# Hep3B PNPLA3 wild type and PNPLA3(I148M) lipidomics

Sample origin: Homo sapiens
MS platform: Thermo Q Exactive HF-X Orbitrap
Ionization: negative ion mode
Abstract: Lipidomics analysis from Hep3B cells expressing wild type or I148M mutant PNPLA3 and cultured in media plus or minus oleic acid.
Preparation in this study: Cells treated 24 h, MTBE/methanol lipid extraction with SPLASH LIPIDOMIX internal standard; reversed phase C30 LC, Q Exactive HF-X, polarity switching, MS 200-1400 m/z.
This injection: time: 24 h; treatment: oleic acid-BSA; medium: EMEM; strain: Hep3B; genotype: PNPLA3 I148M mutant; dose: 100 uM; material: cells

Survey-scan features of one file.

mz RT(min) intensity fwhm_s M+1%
1198.627 10.18 4.3e4 5 -
212.979 10.20 3.3e5 52 -
206.972 10.20 7.2e4 5 -
795.519 10.22 3.3e5 12 51
721.504 10.23 1.2e5 7 51
300.097 10.23 9.7e4 37 -
344.979 10.23 7.2e4 39 -
1054.523 10.23 3.8e4 3 -
853.570 10.25 2.8e5 14 -
895.534 10.25 1.5e5 5 -
765.528 10.25 9.6e4 11 -
329.033 10.25 9.0e4 34 -
788.520 10.25 7.6e4 5 -
791.545 10.25 7.5e4 14 -
980.518 10.25 6.0e4 6 -
315.254 10.25 3.7e4 15 -
871.534 10.26 2.6e5 9 50
791.614 10.26 3.9e4 13 -
918.548 10.27 2.7e5 12 50
619.467 10.27 7.7e4 8 -
940.454 10.27 7.2e4 6 -
264.934 10.27 5.6e4 30 -
964.539 10.27 4.9e4 5 -
764.607 10.27 4.4e4 9 -
821.534 10.29 1.8e5 7 -
872.468 10.29 1.5e5 8 72
986.535 10.29 1.1e5 13 -
896.545 10.29 9.3e4 9 68
866.451 10.29 9.2e4 7 -
644.466 10.29 6.0e4 10 -
285.207 10.29 4.1e4 12 -
215.092 10.29 4.1e4 6 -
730.700 10.29 3.9e4 6 -
822.532 10.31 2.0e5 12 -
735.582 10.31 1.5e5 21 75
227.092 10.31 4.1e4 22 -
1542.051 10.32 7.0e4 6 -
894.541 10.32 5.8e4 17 -
674.477 10.33 1.1e5 8 -
849.555 10.33 7.2e4 13 -
239.129 10.33 5.9e4 10 -
499.436 10.33 5.4e4 23 -
854.574 10.33 4.6e4 6 -
551.480 10.35 5.8e4 21 -
1196.736 10.35 5.4e4 5 -
234.929 10.35 3.9e4 14 -
397.369 10.37 1.4e5 38 -
750.527 10.37 1.0e5 10 -
702.507 10.37 8.4e4 6 -
248.953 10.37 6.7e4 14 -
801.614 10.37 5.4e4 9 -
302.828 10.37 5.4e4 7 -
756.408 10.37 5.3e4 7 -
898.483 10.38 2.7e5 6 62
720.590 10.38 2.3e5 14 -
721.585 10.38 1.9e5 14 48
966.472 10.38 1.4e5 9 -
737.578 10.38 1.0e5 23 -
876.497 10.38 8.7e4 10 -
762.884 10.38 6.1e4 6 -
297.244 10.38 4.6e4 29 -
892.465 10.40 1.8e5 7 52
708.519 10.40 1.2e5 17 -
1526.020 10.40 1.2e5 5 80
960.454 10.40 1.1e5 5 -
694.482 10.40 8.5e4 6 -
1028.440 10.40 7.4e4 7 -
684.503 10.40 6.8e4 6 -
527.467 10.40 6.6e4 22 -
846.470 10.40 5.9e4 7 -
495.478 10.40 5.5e4 21 -
815.652 10.41 1.7e5 13 41
544.450 10.41 1.2e5 8 -
226.966 10.41 4.2e4 34 -
845.598 10.42 2.2e5 13 31
812.586 10.42 1.2e5 25 -
714.553 10.42 6.9e4 5 -
202.928 10.42 6.8e4 12 -
313.238 10.42 5.8e4 22 -
951.522 10.44 2.0e5 6 59
846.532 10.44 1.2e5 10 -
720.484 10.44 8.2e4 7 -
280.983 10.44 8.0e4 35 -
715.613 10.44 6.0e4 37 -
1273.761 10.44 5.6e4 9 -
508.473 10.46 1.6e5 9 -
571.470 10.46 1.2e5 5 -
668.456 10.46 7.7e4 6 -
207.088 10.46 7.4e4 35 -
314.112 10.46 5.2e4 14 -
800.609 10.47 2.8e5 17 -
1019.508 10.47 6.9e4 5 -
384.936 10.47 5.9e4 6 -
271.228 10.47 5.2e4 12 -
724.493 10.49 3.1e5 8 55
790.551 10.49 2.4e5 13 -
760.559 10.49 1.8e5 8 -
732.626 10.49 1.7e5 13 -
214.135 10.49 1.5e5 113 -
700.492 10.49 1.5e5 20 51
796.591 10.49 1.1e5 15 -
752.539 10.49 8.8e4 7 -
974.604 10.49 7.1e4 4 -
1021.525 10.50 1.6e5 4 41
228.906 10.50 1.2e5 14 -
683.611 10.50 7.4e4 5 -
742.592 10.50 4.6e4 6 -
297.162 10.51 7.1e4 29 -
823.625 10.53 2.3e5 12 -
795.588 10.53 2.1e5 18 -
811.582 10.53 1.8e5 47 -
244.985 10.53 1.4e5 138 -
909.507 10.55 2.3e5 7 -
727.601 10.55 1.7e5 17 -
903.492 10.55 1.3e5 9 -
841.628 10.55 1.3e5 9 -
773.148 10.55 1.2e5 6 -
701.584 10.56 2.4e5 11 -
773.938 10.56 1.1e5 6 -
1549.075 10.56 1.1e5 4 -
894.547 10.56 6.4e4 6 -
462.323 10.56 5.3e4 4 -
1545.086 10.57 1.2e5 3 -
779.841 10.57 9.6e4 4 -
483.442 10.57 7.4e4 16 -
794.556 10.59 1.2e5 12 -
242.176 10.59 7.1e4 10 -
455.411 10.60 1.7e5 11 -
702.587 10.60 1.4e5 11 -
747.963 10.62 2.1e5 9 -
688.495 10.62 1.3e5 8 -
742.634 10.63 1.9e5 19 -
831.528 10.63 1.9e5 9 -
748.189 10.63 1.6e5 9 -
1588.115 10.63 1.2e5 11 -
737.538 10.65 3.5e5 10 37
1518.120 10.65 3.1e5 9 113
820.571 10.65 1.0e5 18 -
861.545 10.66 2.1e5 11 55
764.555 10.66 1.6e5 8 -
945.511 10.66 1.5e5 13 -
772.514 10.68 2.4e5 8 -
747.417 10.68 1.4e5 6 -
1586.108 10.68 1.2e5 11 -
534.489 10.69 3.5e5 9 46
1553.126 10.69 1.5e5 13 83
821.576 10.71 7.1e4 6 -
481.332 10.72 2.3e5 9 -
1026.254 10.72 9.5e4 11 -
221.154 10.72 7.2e4 10 -
210.884 10.74 6.6e4 12 -
918.549 10.75 2.7e5 8 56
843.593 10.75 2.7e5 5 55
597.485 10.75 2.2e5 4 -
570.466 10.75 1.5e5 6 38
666.532 10.75 1.1e5 4 -
823.624 10.75 7.1e4 5 -
816.604 10.75 6.8e4 4 -
297.162 10.77 1.5e5 17 -
737.580 10.77 9.8e4 10 -
311.223 10.77 5.1e4 6 -
264.934 10.78 2.3e5 10 -
720.590 10.78 2.2e5 9 -
849.566 10.78 1.3e5 5 -
977.766 10.78 1.3e5 5 69
873.552 10.78 1.0e5 4 -
715.614 10.78 7.9e4 11 -
728.603 10.78 6.2e4 8 -
269.212 10.78 4.5e4 5 -
796.514 10.80 2.5e5 10 -
483.442 10.80 1.5e5 12 -
743.595 10.80 1.4e5 35 -
313.238 10.80 1.0e5 12 -
748.528 10.80 9.9e4 5 -
468.450 10.80 7.5e4 5 -
481.263 10.80 7.3e4 5 -
503.372 10.80 7.1e4 5 -
1486.208 10.80 7.0e4 7 -
212.911 10.80 6.4e4 10 -
239.903 10.80 5.8e4 4 -
469.426 10.80 5.2e4 5 -
311.169 10.81 3.4e5 8 -
479.352 10.81 2.3e5 9 -
455.411 10.81 1.8e5 12 -
1453.098 10.81 1.7e5 10 85
242.176 10.81 1.5e5 9 -
1556.089 10.81 1.2e5 7 -
1070.685 10.81 1.2e5 5 -
329.233 10.81 1.2e5 12 -
736.494 10.81 9.2e4 11 -
472.348 10.81 8.1e4 5 -
212.881 10.81 7.1e4 6 -
487.437 10.81 6.3e4 5 -
732.497 10.83 3.4e5 6 -
433.330 10.83 3.1e5 5 39
859.534 10.83 3.1e5 12 -
511.326 10.83 3.0e5 5 38
475.360 10.83 2.9e5 7 38
733.502 10.83 2.7e5 7 36
722.617 10.83 2.6e5 12 59
